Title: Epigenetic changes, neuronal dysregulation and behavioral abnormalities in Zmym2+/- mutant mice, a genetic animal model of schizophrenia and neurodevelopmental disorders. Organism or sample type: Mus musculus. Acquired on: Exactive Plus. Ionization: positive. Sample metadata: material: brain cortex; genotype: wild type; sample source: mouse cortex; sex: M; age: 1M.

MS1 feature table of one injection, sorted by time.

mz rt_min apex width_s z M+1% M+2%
372.151 0.65 3.7e5 5 1 16 3
229.154 0.65 1.8e5 3 1 15 -
437.138 0.65 1.3e5 4 1 19 -
443.082 0.66 7.2e5 4 1 17 -
559.150 0.67 6.8e5 4 1 25 5
322.054 0.67 1.8e5 7 - - -
327.140 0.67 1.7e5 5 1 14 -
262.164 0.67 3.0e5 3 1 14 -
306.080 0.69 9.3e4 6 - - -
268.104 0.70 3.4e5 3 1 11 -
229.031 0.70 2.0e5 7 1 9 -
543.154 0.74 7.2e4 3 1 21 6
411.112 0.74 2.5e5 3 1 14 3
291.047 0.75 2.9e5 4 1 11 8
488.156 0.77 1.1e5 3 - - -
527.158 0.79 7.4e4 4 1 24 -
316.212 0.80 8.0e4 3 1 20 -
220.117 0.80 5.6e5 3 1 10 -
509.148 0.80 7.6e4 2 1 22 -
432.281 0.81 5.4e5 2 1 20 4
242.100 0.81 5.2e5 2 1 11 -
252.108 0.81 3.8e5 3 1 9 -
388.254 0.81 2.5e5 3 1 22 -
344.228 0.81 1.6e5 3 1 16 -
273.037 0.81 1.4e5 3 1 12 7
262.201 0.81 1.3e5 3 1 17 -
491.138 0.81 1.1e5 2 1 19 -
287.081 0.81 9.8e4 3 - - -
305.063 0.81 8.5e4 3 1 18 -
446.260 0.81 8.5e4 3 1 21 -
239.149 0.81 7.9e4 3 - - -
264.217 0.81 6.4e5 3 1 13 -
490.286 0.81 7.7e4 3 1 25 -
470.146 0.81 2.6e5 4 1 23 4
260.222 0.82 2.9e5 3 1 16 -
228.196 0.82 8.7e4 3 1 13 -
476.307 0.83 3.3e5 3 1 27 5
292.248 0.83 9.2e4 6 - - -
257.099 0.85 7.4e4 5 - - -
520.333 0.89 9.6e4 10 - - -
264.217 2.46 1.2e5 30 - - -
246.206 2.48 3.6e5 29 1 15 -
278.232 2.48 6.4e5 28 - - -
279.236 2.50 1.0e5 26 - - -
292.248 2.64 3.4e5 20 1 17 -
476.306 2.65 8.3e4 9 - - -
271.115 2.71 1.4e5 31 1 14 -
260.222 2.72 1.4e5 16 - - -
520.333 2.74 7.6e4 7 1 28 -
379.249 2.78 1.0e5 4 - - -
564.359 2.80 8.0e4 5 - - -
226.141 2.80 7.4e4 16 - - -
401.262 2.85 1.1e5 4 2 39 -
251.037 2.89 1.4e5 10 - - -
273.019 2.89 2.4e5 10 1 14 -
423.275 2.90 1.3e5 4 2 45 -
285.131 2.93 1.3e5 39 - - -
445.288 2.94 1.5e5 4 2 37 -
329.157 2.97 1.5e5 25 1 13 -
467.301 2.99 1.4e5 4 2 46 -
290.232 3.00 7.6e4 13 1 15 -
424.052 3.00 2.4e5 8 1 23 9
274.237 3.01 3.0e5 19 1 17 -
489.315 3.03 1.4e5 4 2 51 -
246.160 3.04 9.9e4 14 1 16 -
318.264 3.06 1.2e5 13 1 21 -
511.328 3.06 1.2e5 4 2 63 -
423.275 3.06 8.2e4 3 2 35 -
580.040 3.06 2.0e5 4 1 29 -
286.238 3.07 1.5e5 15 - - -
269.136 3.07 9.2e4 49 - - -
317.121 3.08 2.6e5 5 1 15 -
468.244 3.08 1.1e5 3 1 27 -
308.170 3.09 9.4e4 15 - - -
533.341 3.09 1.2e5 4 2 55 -
445.289 3.10 8.5e4 4 2 56 -
555.354 3.11 1.3e5 3 2 56 -
467.301 3.13 9.0e4 3 - - -
577.367 3.13 1.2e5 4 1 23 -
489.315 3.13 1.0e5 3 2 34 -
240.207 3.13 9.3e4 16 1 21 -
291.144 3.14 7.7e4 14 - - -
320.206 3.14 7.5e4 25 - - -
233.078 3.14 1.2e5 13 - - -
244.191 3.15 1.8e5 10 - - -
577.869 3.15 8.6e4 4 - - -
511.328 3.17 9.6e4 3 2 45 -
599.881 3.17 8.9e4 3 - - -
321.283 3.18 1.9e5 7 1 11 -
298.199 3.18 1.3e5 10 1 18 -
241.203 3.19 1.4e5 3 2 29 -
288.253 3.19 3.9e5 7 1 17 -
533.341 3.19 1.1e5 4 2 61 -
555.353 3.21 1.2e5 3 2 66 -
339.141 3.21 1.0e5 18 - - -
334.186 3.22 1.7e5 14 1 14 -
227.126 3.22 1.1e5 25 - - -
577.366 3.22 1.4e5 3 2 53 -
304.248 3.22 9.1e4 9 - - -
397.183 3.22 7.1e4 34 - - -
399.199 3.23 1.0e5 22 - - -
328.145 3.23 9.7e4 11 1 16 -
599.380 3.24 1.5e5 3 2 60 -
367.173 3.24 9.1e4 33 1 21 -
276.253 3.24 8.1e4 6 1 20 -
244.227 3.25 7.3e4 7 - - -
621.393 3.25 1.6e5 3 2 59 -
295.152 3.25 9.6e4 38 1 20 -
323.146 3.25 7.8e4 29 - - -
643.406 3.26 1.6e5 3 2 72 -
408.223 3.26 7.5e4 11 - - -
450.157 3.27 2.1e5 235 - - -
309.227 3.27 1.8e5 9 - - -
434.948 3.27 1.0e5 4 3 63 -
449.624 3.28 1.3e5 4 3 64 -
413.178 3.28 1.0e5 11 - - -
327.178 3.28 9.2e4 35 - - -
327.141 3.28 6.3e5 12 - - -
665.419 3.28 1.6e5 3 2 64 -
464.299 3.29 1.7e5 3 3 76 -
253.143 3.29 9.5e4 34 - - -
413.374 3.29 7.5e4 5 1 30 -
687.432 3.29 1.5e5 3 2 69 -
332.279 3.29 1.1e5 5 - - -
709.445 3.30 1.4e5 3 2 67 -
396.222 3.30 8.4e4 10 - - -
401.178 3.30 2.7e5 11 1 22 -
478.975 3.30 1.7e5 3 3 71 -
318.264 3.31 5.6e5 4 1 18 -
493.650 3.31 1.8e5 3 3 70 -
487.049 3.31 1.1e5 3 1 26 -
482.094 3.31 9.9e4 3 1 24 -
299.147 3.31 9.0e4 14 - - -
731.458 3.31 9.6e4 3 2 91 -
222.146 3.31 7.4e4 8 - - -
341.157 3.32 1.6e5 13 - - -
322.186 3.32 1.1e5 12 - - -
254.172 3.32 2.2e5 8 1 14 -
311.146 3.32 1.8e5 30 - - -
254.222 3.33 2.8e5 7 - - -
291.243 3.33 7.5e4 7 - - -
508.326 3.33 1.8e5 3 3 77 -
753.471 3.33 7.6e4 4 2 76 -
415.194 3.34 1.4e5 10 - - -
336.201 3.34 2.4e5 13 - - -
410.238 3.34 1.1e5 9 - - -
268.019 3.34 1.0e5 8 - - -
236.167 3.34 8.5e4 17 - - -
351.178 3.34 7.4e4 36 - - -
523.001 3.35 1.6e5 3 3 65 -
537.677 3.35 1.3e5 6 3 86 -
475.215 3.36 1.3e5 9 1 24 -
552.352 3.36 1.0e5 3 3 76 -
567.027 3.36 8.0e4 6 - - -
489.231 3.36 8.5e4 7 - - -
383.204 3.37 8.4e4 35 1 20 -
466.228 3.38 1.2e5 3 - - -
684.344 3.38 1.0e5 4 1 36 -
376.233 3.38 7.9e4 23 - - -
343.173 3.39 9.9e4 28 - - -
237.148 3.39 1.7e5 30 - - -
325.162 3.39 1.2e5 32 - - -
464.286 3.39 7.5e4 5 - - -
381.188 3.39 7.3e4 35 - - -
302.269 3.40 5.0e5 4 1 19 -
377.181 3.40 3.3e5 3 1 17 -
369.188 3.40 1.4e5 31 - - -
313.162 3.40 1.3e5 17 - - -
249.196 3.40 1.4e5 4 1 20 -
297.168 3.40 7.8e4 41 - - -
459.220 3.41 1.3e5 14 - - -
318.191 3.41 1.7e5 8 1 15 -
504.041 3.41 1.1e5 4 1 21 40
508.311 3.42 8.1e4 3 1 30 -
258.206 3.42 7.3e4 5 - - -
392.228 3.42 1.0e5 8 1 18 -
290.269 3.43 1.0e5 3 1 18 -
258.243 3.44 8.5e4 4 - - -
385.183 3.44 2.1e5 27 1 22 -
225.110 3.44 2.0e5 6 1 13 -
399.178 3.45 1.9e5 3 1 23 -
365.045 3.45 1.1e5 3 1 21 -
380.228 3.47 7.7e4 12 - - -
290.985 3.48 1.1e5 5 1 16 37
236.081 3.48 7.3e4 10 - - -
337.199 3.49 8.5e4 28 - - -
268.188 3.50 3.9e5 4 1 14 -
261.110 3.50 2.9e5 6 1 17 -
236.162 3.50 1.4e5 4 - - -
656.071 3.50 1.2e5 3 1 32 -
239.127 3.50 9.4e4 9 - - -
552.265 3.51 1.7e5 3 1 26 -
500.083 3.51 2.7e5 3 1 28 -
505.038 3.52 1.9e5 3 1 38 -
384.295 3.52 1.7e5 4 1 20 -
366.106 3.52 9.5e4 5 - - -
309.167 3.52 9.9e4 36 - - -
293.173 3.52 8.4e4 35 - - -
356.279 3.53 1.3e5 3 1 26 -
273.109 3.54 3.5e5 4 1 19 -
268.238 3.54 3.1e5 4 1 18 -
223.169 3.54 1.2e5 34 - - -
238.177 3.54 1.2e5 3 - - -
316.284 3.54 2.8e5 3 1 19 -
436.254 3.54 1.4e5 8 - - -
463.217 3.54 9.0e4 3 - - -
441.210 3.55 1.0e5 23 - - -
836.543 3.55 8.2e4 22 1 58 -
289.141 3.56 9.8e4 4 - - -
368.264 3.56 7.4e4 4 - - -
235.133 3.56 1.8e5 5 - - -
227.211 3.56 1.1e5 4 1 18 -
347.221 3.57 4.9e5 3 1 22 -
281.173 3.57 1.2e5 17 - - -
280.188 3.57 9.9e4 4 - - -
304.284 3.58 1.1e5 3 1 19 -
343.209 3.58 9.4e4 4 - - -
360.310 3.58 2.1e5 3 1 22 -
288.129 3.58 1.5e5 4 - - -
328.284 3.58 1.4e5 3 1 22 -
272.222 3.58 9.6e4 3 - - -
293.084 3.58 8.3e4 4 - - -
420.259 3.58 8.2e4 12 - - -
307.096 3.58 3.0e5 3 1 22 -
329.078 3.58 1.9e5 3 1 22 -
276.217 3.58 7.5e4 5 - - -
362.217 3.59 3.4e5 6 - - -
241.179 3.60 7.9e4 24 - - -
605.277 3.60 7.5e4 4 1 27 -
638.301 3.61 1.5e5 3 1 33 -
531.241 3.61 1.6e5 5 1 31 -
320.243 3.62 2.2e5 3 1 18 -
526.286 3.62 9.0e4 5 1 33 -
346.222 3.62 8.4e4 17 - - -
452.249 3.63 3.8e5 5 1 24 -
364.269 3.63 2.4e5 3 1 21 -
255.195 3.63 1.8e5 5 - - -
241.119 3.63 7.5e4 3 - - -
331.099 3.63 4.2e5 3 1 17 -
348.126 3.63 2.9e5 3 1 22 -
369.055 3.63 1.2e5 2 1 17 -
466.264 3.63 9.4e4 4 - - -
455.226 3.63 9.0e4 8 - - -
266.172 3.64 5.8e5 3 1 14 -
237.185 3.64 2.1e5 5 1 16 -
450.270 3.64 1.7e5 4 1 25 -
362.142 3.64 1.3e5 3 1 21 -
244.190 3.64 4.1e5 3 1 13 -
457.204 3.64 2.8e5 4 1 22 -
333.049 3.64 1.1e5 3 - - -
408.295 3.65 1.7e5 3 1 22 -
305.172 3.65 1.0e5 5 - - -
339.156 3.65 8.2e4 3 - - -
346.295 3.65 8.0e4 4 - - -
265.143 3.66 1.7e5 3 1 12 -
247.132 3.66 1.6e5 3 1 18 -
279.093 3.66 2.9e5 3 1 24 -
243.195 3.66 1.2e5 3 - - -
367.210 3.66 8.2e4 30 - - -
300.045 3.66 2.8e5 3 1 19 39
255.159 3.66 2.3e5 4 1 15 -
305.000 3.66 1.2e5 3 - - -
242.211 3.66 1.2e5 5 - - -
434.275 3.66 1.2e5 4 - - -
298.178 3.66 1.0e5 3 - - -
292.227 3.66 9.3e4 3 1 22 -
452.321 3.66 8.2e4 3 - - -
283.019 3.67 3.2e5 3 1 13 34
330.300 3.67 2.5e5 3 1 23 -
515.246 3.67 7.3e4 15 - - -
241.141 3.67 6.4e5 4 1 13 -
383.167 3.67 3.8e5 3 1 22 -
383.182 3.67 2.4e5 3 1 25 -
442.337 3.67 2.1e5 3 1 21 -
427.267 3.67 8.2e4 5 - - -
378.227 3.68 2.4e5 3 1 24 -
724.338 3.68 1.5e5 3 1 39 -
236.076 3.68 1.4e5 2 - - -
423.235 3.68 1.3e5 4 1 23 -
487.288 3.68 1.2e5 3 1 32 -
392.228 3.68 2.0e5 3 - - -
455.261 3.68 1.6e5 3 1 24 -
383.242 3.68 9.8e4 8 - - -
254.175 3.69 1.8e5 3 1 16 -
374.326 3.69 1.2e5 3 1 22 -
342.300 3.69 8.6e4 3 - - -
238.180 3.69 7.3e4 3 - - -
318.300 3.70 1.0e5 3 - - -
422.253 3.70 4.4e5 3 1 24 -
236.084 3.70 7.6e4 68 - - -
427.209 3.70 1.6e5 3 1 29 -
233.154 3.70 9.7e4 5 1 24 -
298.199 3.70 8.7e4 3 - - -
240.196 3.70 7.9e4 4 - - -
425.215 3.71 1.0e5 33 1 25 -
300.157 3.71 9.9e4 3 - - -
272.258 3.71 9.4e4 5 - - -
426.306 3.71 7.3e4 3 - - -
375.214 3.72 1.4e5 3 1 22 -
466.280 3.72 4.2e5 3 1 26 -
370.259 3.72 2.9e5 3 1 23 -
418.243 3.72 1.7e5 6 - - -
260.258 3.72 1.7e5 4 - - -
384.274 3.72 9.3e4 3 - - -
652.317 3.73 6.5e5 3 1 31 9
534.255 3.73 3.9e5 2 1 25 -
343.188 3.73 2.8e5 3 1 18 14
233.117 3.73 1.1e5 4 - - -
332.183 3.73 1.0e5 7 - - -
317.210 3.73 9.8e4 3 - - -
257.222 3.73 1.3e5 3 - - -
310.201 3.73 7.4e4 3 - - -
325.248 3.74 5.4e5 3 1 21 -
234.185 3.74 5.0e5 3 1 15 -
390.358 3.74 4.2e5 5 1 27 -
510.306 3.74 2.1e5 3 1 30 -
220.132 3.74 9.3e4 3 - - -
332.162 3.74 5.0e5 3 - - -
609.387 3.74 3.1e5 2 1 45 12
529.271 3.74 2.6e5 3 1 31 -
242.175 3.74 1.5e5 5 - - -
277.143 3.74 8.6e4 4 - - -
294.206 3.75 1.8e5 3 1 20 -
292.190 3.75 1.0e5 6 - - -
554.332 3.75 9.0e4 3 1 37 -
249.206 3.75 7.5e4 3 - - -
357.225 3.76 8.2e4 7 - - -
360.311 3.76 8.1e4 5 - - -
376.342 3.77 5.8e5 3 1 23 -
251.000 3.77 3.5e5 3 - - -
252.997 3.77 2.4e5 3 - - -
358.050 3.77 1.3e5 3 - - -
350.987 3.77 1.0e5 3 - - -
360.047 3.77 1.3e5 3 - - -
348.990 3.77 1.0e5 3 - - -
224.165 3.77 8.5e4 3 - - -
269.174 3.78 2.1e5 5 - - -
264.055 3.78 1.2e5 3 - - -
224.063 3.78 1.8e5 3 - - -
265.053 3.78 1.1e5 3 - - -
279.216 3.78 4.0e5 3 1 15 -
311.185 3.78 3.7e5 3 1 17 -
344.316 3.78 2.2e5 7 1 22 -
620.291 3.78 2.0e5 3 1 32 -
346.331 3.78 1.7e5 4 1 27 -
500.379 3.78 1.5e5 3 1 30 -
328.212 3.78 9.7e4 3 - - -
264.196 3.78 8.0e4 5 - - -
296.219 3.78 7.7e4 3 - - -
301.198 3.79 6.4e5 3 1 14 -
738.354 3.79 4.8e5 3 1 37 10
464.285 3.79 7.7e4 3 - - -
243.195 3.79 7.1e4 3 - - -
333.166 3.79 1.4e5 6 1 21 -
355.209 3.79 9.6e4 8 - - -
346.164 3.79 7.7e4 3 - - -
315.122 3.80 2.5e5 3 1 17 -
332.149 3.80 1.9e5 3 1 19 -
249.147 3.80 1.5e5 4 - - -
251.164 3.80 1.1e5 35 - - -
242.211 3.80 1.0e5 3 - - -
309.203 3.80 7.1e5 3 1 18 -
337.104 3.80 1.9e5 3 1 20 -
263.125 3.80 9.4e4 3 - - -
220.169 3.80 7.8e4 4 - - -
316.248 3.80 7.6e4 15 - - -
227.200 3.81 6.1e5 5 1 16 -
225.091 3.81 1.8e5 3 1 18 -
307.188 3.81 1.4e5 10 - - -
371.240 3.82 5.7e5 3 1 20 -
339.214 3.82 3.3e5 4 1 18 -
341.128 3.82 2.3e5 3 1 27 -
242.284 3.82 2.0e5 3 1 16 -
295.190 3.82 3.0e5 3 1 17 -
285.206 3.82 2.0e5 4 1 20 -
370.331 3.82 1.3e5 7 - - -
286.274 3.82 1.2e5 4 1 22 -
302.232 3.82 1.1e5 4 - - -
333.146 3.82 8.5e4 2 - - -
308.219 3.83 1.9e5 3 1 18 -
238.144 3.83 1.8e5 3 - - -
339.154 3.83 1.4e5 3 1 28 -
228.268 3.83 1.3e5 3 1 17 -
530.255 3.83 1.2e5 3 1 42 -
402.150 3.83 8.9e4 3 - - -
424.131 3.83 8.0e4 3 - - -
258.206 3.83 4.6e5 3 1 14 -
299.162 3.83 2.4e5 3 1 33 -
226.180 3.83 2.1e5 4 1 12 -
326.232 3.83 1.8e5 3 1 21 -
254.211 3.83 1.5e5 3 - - -
281.211 3.83 1.4e5 16 - - -
236.200 3.83 1.0e5 3 - - -
280.188 3.84 2.0e5 3 1 18 -
351.215 3.84 9.2e4 20 - - -
318.300 3.84 4.1e5 3 1 22 -
231.159 3.85 1.4e5 3 - - -
267.232 3.85 8.5e4 6 - - -
824.390 3.85 1.3e5 2 1 35 -
256.299 3.85 1.2e5 3 - - -
